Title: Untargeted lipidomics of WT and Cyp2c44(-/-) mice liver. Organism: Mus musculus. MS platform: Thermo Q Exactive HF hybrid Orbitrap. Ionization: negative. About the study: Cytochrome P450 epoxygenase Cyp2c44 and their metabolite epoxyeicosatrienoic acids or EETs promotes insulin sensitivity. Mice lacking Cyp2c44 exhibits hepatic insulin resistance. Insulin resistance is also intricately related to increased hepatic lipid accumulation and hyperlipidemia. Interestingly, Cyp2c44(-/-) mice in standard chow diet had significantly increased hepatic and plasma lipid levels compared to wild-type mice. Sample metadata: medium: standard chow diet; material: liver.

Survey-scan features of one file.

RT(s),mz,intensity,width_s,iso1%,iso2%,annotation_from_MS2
479,848.5456,6.9e7,6,53,16,PC 38:7; C46H78NO8P [M+HCOO]-
479,537.4893,2.8e6,4,36,-,C34H65O4-
482,769.5033,1.8e7,5,46,-,PG 36:4; C42H75O10P [M-H]-
482,816.5194,1.6e7,8,53,16,
482,771.5181,7.2e6,6,38,9,
483,874.5613,1.2e8,6,54,17,
483,810.5086,1.4e7,5,52,15,PE 42:10; C47H74NO8P [M-H]-
483,842.5347,5.0e6,5,52,14,
484,734.4773,2.3e6,6,47,-,
484,652.4559,1.8e6,4,39,-,LPC 24:0; C32H66NO7P [M+HCOO]-
484,521.4940,1.6e6,6,41,-,
485,760.4932,1.0e8,5,48,13,PE 38:7; C43H72NO8P [M-H]-
485,881.5187,3.0e7,6,53,17,PI 38:6; C47H79O13P [M-H]-
485,736.4931,6.7e6,5,43,12,PE 36:5; C41H72NO8P [M-H]-
485,798.5307,5.6e6,5,44,-,
485,907.5346,4.5e6,5,56,-,PI 40:7; C49H81O13P [M-H]-
486,588.4666,2.0e7,6,37,7,C33H66NO5S-
486,790.5035,7.7e6,5,48,-,
486,900.5764,4.4e6,6,49,14,
486,794.5063,1.5e6,5,-,-,
487,806.4987,8.7e7,4,49,14,PS 38:6; C44H74NO10P [M-H]-
487,832.5138,9.3e6,4,52,16,
487,804.5201,1.8e6,6,51,-,
488,850.5608,7.3e7,6,52,16,
488,786.5092,6.4e7,5,50,14,PE 40:8; C45H74NO8P [M-H]-
488,836.5455,1.0e7,5,54,15,PC 37:6; C45H78NO8P [M+HCOO]-
488,820.5137,7.4e6,5,-,-,
488,862.5604,4.7e6,5,51,15,PC 39:7; C47H80NO8P [M+HCOO]-
488,792.5188,4.5e6,3,-,-,
488,632.4928,4.3e6,6,42,10,
488,818.5328,3.9e6,5,-,-,
488,719.5352,2.0e6,5,42,-,SM 32:1;O2; C37H75N2O6P [M+HCOO]-
488,1592.0706,1.6e6,5,92,-,
490,774.5304,1.0e7,6,46,11,PC 32:2; C40H76NO8P [M+HCOO]-
490,745.5509,3.5e6,5,45,12,SM 34:2;O2; C39H77N2O6P [M+HCOO]-
490,846.5294,1.8e6,6,52,-,C45H78NNaO10P-
491,824.5460,7.7e7,6,49,-,
491,800.5459,4.5e7,6,48,13,
491,1580.0912,1.6e6,5,106,54,
492,857.5190,1.1e8,6,50,15,
493,883.5341,4.2e7,7,52,16,PI 38:5; C47H81O13P [M-H]-
493,736.4930,1.6e7,5,45,12,PE 36:5; C41H72NO8P [M-H]-
494,826.5608,8.5e7,5,49,14,
495,782.4988,5.6e6,5,47,12,PS 36:4; C42H74NO10P [M-H]-
495,838.5614,4.9e6,5,52,18,PC 37:5; C45H80NO8P [M+HCOO]-
495,808.5144,3.4e6,5,46,13,PS 38:5; C44H76NO10P [M-H]-
495,607.5671,1.7e6,3,47,-,C39H75O4-
496,876.5758,2.1e7,8,53,-,PC 40:7; C48H82NO8P [M+HCOO]-
499,833.5207,3.2e6,7,49,-,
499,745.5037,3.0e6,6,45,81,PG 34:2; C40H75O10P [M-H]-
500,850.5615,1.4e8,7,52,-,PC 38:6; C46H80NO8P [M+HCOO]-
500,736.4933,1.2e7,5,46,-,PE 36:5; C41H72NO8P [M-H]-
501,738.5078,1.4e7,5,42,11,PE 36:4; C41H74NO8P [M-H]-
501,790.5399,5.8e6,5,47,14,C45H77NO8P-
501,844.5513,4.9e6,5,49,15,
501,814.5623,4.6e6,5,51,-,PC 35:3; C43H80NO8P [M+HCOO]-
501,788.5485,4.6e6,4,48,-,PC 33:2; C41H78NO8P [M+HCOO]-
501,878.5844,3.6e6,9,43,16,
501,808.5149,2.8e6,4,51,13,PS 38:5; C44H76NO10P [M-H]-
501,712.4928,2.5e6,6,42,11,PE 34:3; C39H72NO8P [M-H]-
501,602.4823,1.9e6,5,35,-,
501,733.5512,1.9e6,5,41,-,SM 33:1;O2; C38H77N2O6P [M+HCOO]-
501,771.5188,1.8e6,6,52,-,PG 36:3; C42H77O10P [M-H]-
502,865.5794,2.4e6,7,30,-,
504,826.5617,1.3e8,6,50,-,
506,776.5458,1.1e7,5,47,12,
506,1544.0710,2.6e6,5,112,75,
506,871.5341,2.4e6,5,52,16,PI 37:4; C46H81O13P [M-H]-
506,723.4977,1.8e6,5,52,16,C41H72O8P-
506,834.5650,1.6e6,6,52,16,
507,788.5247,2.1e7,9,49,-,PE 40:7; C45H76NO8P [M-H]-
507,864.5758,4.2e6,8,-,-,PC 39:6; C47H82NO8P [M+HCOO]-
507,820.5502,1.6e6,5,-,-,
508,802.5611,9.2e7,7,48,13,PC 34:2; C42H80NO8P [M+HCOO]-
508,1560.1228,4.5e6,6,91,47,
508,909.5502,4.1e6,5,54,-,PI 40:6; C49H83O13P [M-H]-
508,1520.0709,3.6e6,7,93,44,
509,747.5665,2.9e6,6,44,11,
511,834.5294,1.5e7,5,52,-,PS 40:6; C46H78NO10P [M-H]-
511,699.4974,1.7e6,5,46,-,C39H73O8P [M-H]-
512,885.5504,1.4e8,6,51,-,
512,762.5088,5.9e7,10,48,-,
512,747.5194,1.1e7,4,46,11,PG 34:1; C40H77O10P [M-H]-
513,852.5766,3.0e6,4,47,-,PC 38:5; C46H82NO8P [M+HCOO]-
514,828.5768,2.2e7,6,50,14,
514,840.5760,2.8e6,4,55,-,
514,1504.0365,1.5e6,4,82,-,
515,738.5090,4.8e7,4,46,-,
515,764.5233,4.4e7,8,44,-,
515,797.6049,1.7e6,4,43,-,
516,810.5299,5.9e7,4,49,15,
516,878.5928,4.6e7,5,55,-,C48H84NO8P [M+HCOO]-
516,861.5509,4.2e7,4,49,14,PI 36:2; C45H83O13P [M-H]-
516,746.5135,2.9e7,4,52,-,
516,773.5336,1.2e7,5,42,13,
516,776.5234,1.1e7,4,48,16,PE 39:6; C44H76NO8P [M-H]-
516,772.5292,7.6e6,4,-,-,
516,848.5454,5.0e6,4,55,17,PS 41:6; C47H80NO10P [M-H]-
516,836.5414,3.8e6,10,50,15,PS 40:5; C46H80NO10P [M-H]-
516,688.4925,1.8e6,4,33,-,
517,714.5086,9.9e7,6,43,11,
517,740.5237,4.6e7,4,44,12,
517,911.5655,4.4e6,4,51,21,PI 40:5; C49H85O13P [M-H]-
517,1548.1019,2.0e6,4,98,-,
518,887.5656,8.2e7,4,52,16,
518,786.5298,1.2e7,4,46,-,PS 36:2; C42H78NO10P [M-H]-
518,816.5775,9.4e6,3,49,22,PC 35:2; C43H82NO8P [M+HCOO]-
518,766.5337,7.8e6,9,42,10,
518,568.4944,1.8e6,4,35,-,C34H66NO5-
518,1430.0245,1.8e6,4,-,-,C78H147N2O16P2-
518,1456.0393,1.6e6,4,-,-,
519,880.6030,1.2e7,8,51,15,
519,899.5656,8.6e6,6,52,16,PI 39:4; C48H85O13P [M-H]-
519,842.5931,1.7e6,5,49,14,PC 37:3; C45H84NO8P [M+HCOO]-
519,1524.1022,1.6e6,5,92,43,
519,751.5295,1.5e6,5,-,-,
521,854.5928,9.3e7,5,53,16,PC 38:4; C46H84NO8P [M+HCOO]-
521,748.5267,4.5e6,8,47,-,C43H76NO7P [M-H]-
521,752.5250,3.5e6,6,43,13,PE 37:4; C42H76NO8P [M-H]-
522,722.5138,5.4e6,6,44,-,C41H73NO7P-
522,816.5537,2.4e6,3,53,-,
523,804.5768,7.7e7,5,48,14,
523,778.5626,1.1e7,6,46,12,
523,1564.1547,2.9e6,3,98,47,
524,1550.1182,3.0e6,4,100,-,
525,790.5407,7.2e7,6,50,17,
525,1576.1335,2.5e6,5,104,62,
526,830.5925,6.7e7,5,50,14,PC 36:2; C44H84NO8P [M+HCOO]-
526,913.5822,2.2e6,6,49,-,PI 40:4; C49H87O13P [M-H]-
528,582.5102,1.3e7,5,38,8,C35H68NO5-
528,775.5970,4.0e6,5,46,-,SM 36:1;O2; C41H83N2O6P [M+HCOO]-
528,1552.1298,2.8e6,8,97,53,
529,766.5402,1.6e8,6,48,-,
529,856.6079,1.6e7,5,53,-,PC 38:3; C46H86NO8P [M+HCOO]-
529,1534.0867,7.9e6,5,95,49,
529,868.6081,1.6e6,6,54,-,PC 39:4; C47H86NO8P [M+HCOO]-
530,788.5447,6.2e6,6,49,-,
530,889.5813,1.7e6,4,49,-,
531,716.5244,1.6e7,6,45,11,
531,774.5442,1.2e7,4,50,-,
531,1510.0868,4.2e6,4,94,62,
531,818.5931,3.8e6,4,52,14,
531,1185.7359,2.5e6,5,73,-,
531,906.6239,2.2e6,4,58,-,PC 42:6; C50H88NO8P [M+HCOO]-
531,805.5560,2.1e6,4,-,-,
532,742.5407,1.1e8,4,46,12,
532,1486.0860,3.6e6,4,86,44,
533,768.5547,5.4e7,6,48,-,
533,780.5550,1.6e7,5,50,-,
533,776.5599,1.2e7,6,51,-,
533,844.6085,8.0e6,6,48,14,PC 37:2; C45H86NO8P [M+HCOO]-
533,764.5832,4.4e6,5,45,-,
533,584.5261,2.7e6,6,39,9,
533,633.6191,2.3e6,6,49,11,
533,791.6008,2.0e6,5,-,-,
534,750.5454,3.9e7,5,47,25,
534,818.5716,2.2e7,5,55,-,PE 42:6; C47H82NO8P [M-H]-
534,882.6237,1.0e7,6,57,-,PC 40:4; C48H88NO8P [M+HCOO]-
534,789.6133,2.7e6,5,-,-,SM 37:1;O2; C42H85N2O6P [M+HCOO]-
534,870.6240,1.6e6,5,50,14,PC 39:3; C47H88NO8P [M+HCOO]-
534,816.6133,1.5e6,5,44,-,
535,730.5404,4.3e6,6,40,12,PE 35:1; C40H78NO8P [M-H]-
535,596.5261,2.1e6,5,42,-,C36H70NO5-
537,832.6084,8.5e7,5,51,15,
537,700.5291,2.2e7,5,42,15,C39H76NO7P [M-H]-
537,806.5931,1.8e7,6,48,14,
537,756.5559,1.5e7,5,46,12,PE 37:2; C42H80NO8P [M-H]-
537,674.5134,2.0e6,3,-,-,C37H74NO7P [M-H]-
538,858.6235,2.1e7,7,52,16,PC 38:2; C46H88NO8P [M+HCOO]-
538,726.5453,1.9e7,4,46,26,C41H77NO7P-
538,663.5210,5.2e6,4,42,11,
538,637.5052,3.0e6,4,41,10,
538,812.5823,2.3e6,4,57,16,
539,794.5718,4.0e7,7,51,19,PE 40:4; C45H82NO8P [M-H]-
539,855.6604,1.8e7,6,56,16,SM 42:3;O2; C47H91N2O6P [M+HCOO]-
539,828.5928,3.7e6,4,67,-,
539,816.5775,2.7e6,6,50,-,PS 38:1; C44H84NO10P [M-H]-
539,782.5669,2.3e6,10,52,-,
539,842.5917,2.1e6,5,54,-,PS 40:2; C46H86NO10P [M-H]-
540,829.6450,2.9e7,6,51,14,SM 40:2;O2; C45H89N2O6P [M+HCOO]-
540,1187.7515,2.4e6,6,69,-,
540,1072.7384,1.5e6,4,71,-,
541,744.5562,5.6e7,4,46,12,
541,803.6288,3.9e7,4,50,14,SM 38:1;O2; C43H87N2O6P [M+HCOO]-
541,802.5768,1.3e7,6,52,-,
541,662.5732,9.5e6,6,44,11,C41H76NO5-
541,884.6373,2.8e6,10,52,-,PC 40:3; C48H90NO8P [M+HCOO]-
542,770.5716,2.8e7,7,48,13,
542,688.5890,5.6e6,7,48,12,
542,718.5401,5.0e6,6,42,11,PE 34:0; C39H78NO8P [M-H]-
542,745.7082,1.7e6,6,55,-,
543,610.5417,4.4e7,5,42,9,C37H72NO5-
543,636.5573,1.2e7,6,45,10,C39H74NO5-
543,778.5768,1.1e7,9,50,-,C45H82NO7P [M-H]-
543,804.5909,7.8e6,6,48,-,
543,846.6241,5.3e6,5,53,15,PC 37:1; C45H88NO8P [M+HCOO]-
543,875.6872,3.7e6,5,53,-,
543,868.6455,1.7e6,6,49,-,
543,800.6273,1.5e6,5,-,-,
544,843.6609,3.9e7,5,53,15,SM 41:2;O2; C46H91N2O6P [M+HCOO]-
